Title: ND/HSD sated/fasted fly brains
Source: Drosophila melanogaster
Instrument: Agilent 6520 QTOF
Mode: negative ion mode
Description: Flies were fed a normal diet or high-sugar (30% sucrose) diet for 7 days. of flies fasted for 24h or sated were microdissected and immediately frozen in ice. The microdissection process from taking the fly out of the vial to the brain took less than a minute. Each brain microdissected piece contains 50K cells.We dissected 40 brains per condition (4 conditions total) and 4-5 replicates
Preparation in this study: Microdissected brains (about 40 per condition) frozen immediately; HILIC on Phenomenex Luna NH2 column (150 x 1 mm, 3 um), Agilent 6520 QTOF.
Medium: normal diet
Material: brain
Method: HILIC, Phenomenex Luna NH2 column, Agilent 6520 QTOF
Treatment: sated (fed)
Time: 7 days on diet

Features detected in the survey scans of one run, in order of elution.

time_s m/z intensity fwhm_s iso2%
1142 691.982 7.3e2 15 -
1142 368.068 6.9e2 6 -
1143 116.973 1.4e3 5 -
1143 157.136 1.0e3 5 -
1143 145.108 9.8e2 5 -
1143 115.085 6.9e2 4 -
1144 171.016 2.2e3 5 -
1144 130.059 1.5e3 5 -
1144 392.951 1.3e3 4 -
1144 315.973 9.2e2 4 -
1144 351.012 9.0e2 11 -
1144 112.049 7.0e2 4 -
1145 421.005 2.1e3 4 -
1145 531.098 1.9e3 5 -
1145 422.970 1.1e3 15 -
1145 132.945 8.4e2 4 -
1146 365.012 7.3e2 8 -
1147 254.915 1.5e3 6 -
1147 352.859 1.1e3 9 -
1147 400.971 1.1e3 6 -
1147 307.004 8.5e2 7 -
1148 384.995 1.7e3 12 -
1149 175.941 8.7e2 4 -
1151 409.194 7.3e2 6 -
1153 409.189 8.8e2 11 -
1153 145.098 7.5e2 13 -
1153 275.893 6.7e2 15 -
1154 253.916 1.8e3 27 -
1154 356.991 1.6e3 13 -
1154 234.917 1.4e3 10 -
1154 150.938 8.4e2 9 -
1154 390.829 7.9e2 6 -
1154 248.977 7.8e2 12 -
1155 356.888 1.9e3 21 -
1155 207.070 1.7e3 47 -
1155 175.937 1.4e3 13 -
1155 132.937 1.1e3 8 -
1155 426.082 1.0e3 17 -
1155 143.107 8.8e2 13 -
1155 171.140 7.4e2 11 -
